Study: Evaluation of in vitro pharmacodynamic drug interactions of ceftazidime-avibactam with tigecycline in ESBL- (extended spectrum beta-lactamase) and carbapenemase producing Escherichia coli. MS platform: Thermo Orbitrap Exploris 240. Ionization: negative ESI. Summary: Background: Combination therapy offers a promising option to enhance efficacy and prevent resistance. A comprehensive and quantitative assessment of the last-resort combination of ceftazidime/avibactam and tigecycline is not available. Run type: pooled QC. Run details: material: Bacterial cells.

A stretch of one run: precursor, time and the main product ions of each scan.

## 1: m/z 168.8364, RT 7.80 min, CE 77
mz,intensity
126.904,2
168.836,100

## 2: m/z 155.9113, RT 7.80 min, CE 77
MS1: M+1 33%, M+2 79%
mz,intensity
61.988,100
120.016,5
127.896,6
155.911,40

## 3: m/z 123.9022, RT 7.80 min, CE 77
mz,intensity
40.003,5
67.614,5
80.262,5
82.821,5
84.832,5
94.030,8
115.175,5
123.902,100

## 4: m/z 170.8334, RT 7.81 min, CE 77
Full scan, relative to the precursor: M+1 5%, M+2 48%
mz,intensity
124.130,1
128.991,1
170.834,100

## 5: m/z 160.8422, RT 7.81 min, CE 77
mz,intensity
44.705,1
52.107,1
58.937,2
64.184,1
64.916,1
101.506,1
160.842,100

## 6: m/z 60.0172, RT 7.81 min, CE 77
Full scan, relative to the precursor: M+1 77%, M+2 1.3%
mz,intensity
60.017,100

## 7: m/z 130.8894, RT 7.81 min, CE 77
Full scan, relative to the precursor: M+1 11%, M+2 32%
mz,intensity
87.045,30
90.058,3
130.889,100

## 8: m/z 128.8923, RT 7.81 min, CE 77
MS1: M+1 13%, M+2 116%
mz,intensity
43.949,4
128.892,100

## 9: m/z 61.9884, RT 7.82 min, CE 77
mz,intensity
45.994,6
61.988,100

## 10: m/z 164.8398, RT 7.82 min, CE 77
mz,intensity
57.131,2
136.390,2
141.490,2
160.651,3
164.838,100

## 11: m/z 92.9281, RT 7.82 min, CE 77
mz,intensity
42.107,7
47.615,7
92.928,100

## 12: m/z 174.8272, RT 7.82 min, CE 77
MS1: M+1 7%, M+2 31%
mz,intensity
72.910,4
115.101,4
174.829,100

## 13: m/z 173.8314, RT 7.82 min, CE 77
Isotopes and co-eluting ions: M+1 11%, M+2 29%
mz,intensity
64.547,34
82.090,33
85.747,27
97.150,28
173.832,100

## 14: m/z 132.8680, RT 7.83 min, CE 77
mz,intensity
91.050,1
132.868,100

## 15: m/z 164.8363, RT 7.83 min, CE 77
mz,intensity
71.094,3
121.029,4
143.089,3
164.838,100

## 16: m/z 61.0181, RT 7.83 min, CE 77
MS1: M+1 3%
mz,intensity
42.302,1
44.342,1
49.686,1
56.486,2
61.018,100

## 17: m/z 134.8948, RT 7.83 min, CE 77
mz,intensity
87.065,2
99.926,11
134.895,100

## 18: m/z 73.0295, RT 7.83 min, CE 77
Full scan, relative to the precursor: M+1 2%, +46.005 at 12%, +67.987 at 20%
mz,intensity
54.752,7
73.030,100

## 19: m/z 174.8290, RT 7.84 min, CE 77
mz,intensity
42.128,3
43.504,3
134.942,3
174.829,100

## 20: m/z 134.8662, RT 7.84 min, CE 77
mz,intensity
92.026,1
99.926,5
134.866,100

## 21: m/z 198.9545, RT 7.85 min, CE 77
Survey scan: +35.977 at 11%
mz,intensity
85.025,10
171.849,11
180.945,29
198.954,100

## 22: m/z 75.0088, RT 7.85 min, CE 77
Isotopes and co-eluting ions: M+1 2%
mz,intensity
62.731,4
75.009,100

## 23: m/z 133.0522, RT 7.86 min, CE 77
mz,intensity
132.868,100
132.901,2
133.052,5

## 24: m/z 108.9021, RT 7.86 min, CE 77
mz,intensity
41.240,59
42.786,53
47.735,53
50.871,54
51.581,48
67.030,52
87.347,49
108.902,100

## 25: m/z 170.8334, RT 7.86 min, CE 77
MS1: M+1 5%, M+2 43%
mz,intensity
101.964,1
128.901,1
153.120,1
170.834,100

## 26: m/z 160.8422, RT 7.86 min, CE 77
mz,intensity
42.608,1
43.086,1
57.332,1
62.427,1
122.679,1
160.842,100

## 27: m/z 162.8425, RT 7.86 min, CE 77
mz,intensity
109.942,1
118.993,2
162.840,100

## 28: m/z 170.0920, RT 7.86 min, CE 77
mz,intensity
41.999,29
134.866,70
153.066,100
170.092,55

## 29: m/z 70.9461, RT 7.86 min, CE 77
mz,intensity
40.401,86
40.685,90
41.200,83
41.283,93
41.568,88
43.785,85
44.075,94
44.526,81
44.850,86
45.031,88
45.285,82
45.909,88
47.320,84
47.385,96
49.019,100
53.896,95
55.386,81
56.052,77
56.546,99
57.255,83
64.978,84

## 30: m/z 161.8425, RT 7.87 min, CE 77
mz,intensity
45.871,17
118.431,19
138.719,20
148.018,17
161.842,100

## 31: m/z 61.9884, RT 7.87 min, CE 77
mz,intensity
45.994,7
61.988,100

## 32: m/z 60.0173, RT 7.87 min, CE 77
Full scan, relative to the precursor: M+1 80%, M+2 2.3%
mz,intensity
60.017,100

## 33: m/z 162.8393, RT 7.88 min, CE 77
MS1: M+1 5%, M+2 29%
mz,intensity
52.943,1
118.993,2
162.840,100

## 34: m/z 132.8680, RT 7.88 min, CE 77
mz,intensity
50.039,1
55.923,1
57.927,1
123.091,1
132.868,100

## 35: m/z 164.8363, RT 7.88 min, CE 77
mz,intensity
45.785,2
82.585,2
98.014,2
164.838,100

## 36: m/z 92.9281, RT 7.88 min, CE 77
mz,intensity
45.301,7
45.352,6
81.008,7
81.468,6
92.928,100

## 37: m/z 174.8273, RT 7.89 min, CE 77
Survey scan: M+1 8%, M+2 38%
mz,intensity
40.051,4
94.324,4
103.939,3
174.828,100

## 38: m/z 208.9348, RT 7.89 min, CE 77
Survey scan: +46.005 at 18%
mz,intensity
68.218,100
84.793,95
128.013,92
154.598,100

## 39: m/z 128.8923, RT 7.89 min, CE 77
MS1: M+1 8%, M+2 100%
mz,intensity
46.059,3
71.995,4
94.058,4
128.892,100

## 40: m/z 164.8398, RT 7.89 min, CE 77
mz,intensity
121.030,2
130.139,2
164.838,100

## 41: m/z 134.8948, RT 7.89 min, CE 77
mz,intensity
72.984,1
92.025,2
99.926,13
134.895,100

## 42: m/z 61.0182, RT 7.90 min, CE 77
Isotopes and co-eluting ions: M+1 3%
mz,intensity
47.279,2
61.018,100

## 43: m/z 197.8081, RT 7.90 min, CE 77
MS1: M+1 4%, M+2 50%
mz,intensity
160.842,39
162.839,100
197.808,47

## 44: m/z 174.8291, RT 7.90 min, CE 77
mz,intensity
42.048,2
128.034,3
129.936,2
174.828,100

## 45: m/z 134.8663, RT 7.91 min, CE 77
mz,intensity
65.014,1
99.926,6
134.866,100

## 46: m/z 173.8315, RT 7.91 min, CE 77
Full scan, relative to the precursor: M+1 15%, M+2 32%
mz,intensity
50.527,19
52.416,19
64.424,21
68.822,19
70.177,17
72.200,19
101.837,18
155.946,25
173.831,100

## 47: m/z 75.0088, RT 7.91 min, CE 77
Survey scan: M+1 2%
mz,intensity
75.009,100

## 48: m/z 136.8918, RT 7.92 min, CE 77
mz,intensity
93.035,6
99.926,13
136.892,100

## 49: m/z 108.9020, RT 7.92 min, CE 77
mz,intensity
50.567,39
59.949,43
62.769,36
74.917,37
99.365,39
108.902,100

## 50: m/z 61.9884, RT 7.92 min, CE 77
mz,intensity
45.994,7
61.988,100

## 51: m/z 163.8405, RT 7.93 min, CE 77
mz,intensity
43.106,10
45.734,10
47.363,11
52.780,9
66.815,10
111.131,10
145.271,10
163.840,100

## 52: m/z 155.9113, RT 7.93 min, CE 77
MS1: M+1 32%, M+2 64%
mz,intensity
61.988,100
83.594,5
155.911,28

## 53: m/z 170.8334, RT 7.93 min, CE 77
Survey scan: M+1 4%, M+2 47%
mz,intensity
170.833,100
171.069,1

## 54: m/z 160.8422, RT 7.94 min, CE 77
mz,intensity
116.929,1
160.842,100

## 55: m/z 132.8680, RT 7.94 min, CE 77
mz,intensity
132.842,1
132.868,100
132.901,2
133.052,3

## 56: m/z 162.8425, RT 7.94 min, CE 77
mz,intensity
62.940,1
89.960,1
118.993,1
124.988,1
162.840,100

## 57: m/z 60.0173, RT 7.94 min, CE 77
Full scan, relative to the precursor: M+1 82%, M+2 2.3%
mz,intensity
60.017,100

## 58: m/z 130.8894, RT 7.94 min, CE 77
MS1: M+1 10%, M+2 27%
mz,intensity
87.045,21
130.890,100

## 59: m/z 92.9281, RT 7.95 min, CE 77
mz,intensity
41.991,4
48.977,3
58.122,4
80.287,4
92.928,100

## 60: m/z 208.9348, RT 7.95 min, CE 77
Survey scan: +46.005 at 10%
mz,intensity
83.905,89
87.541,92
91.124,100
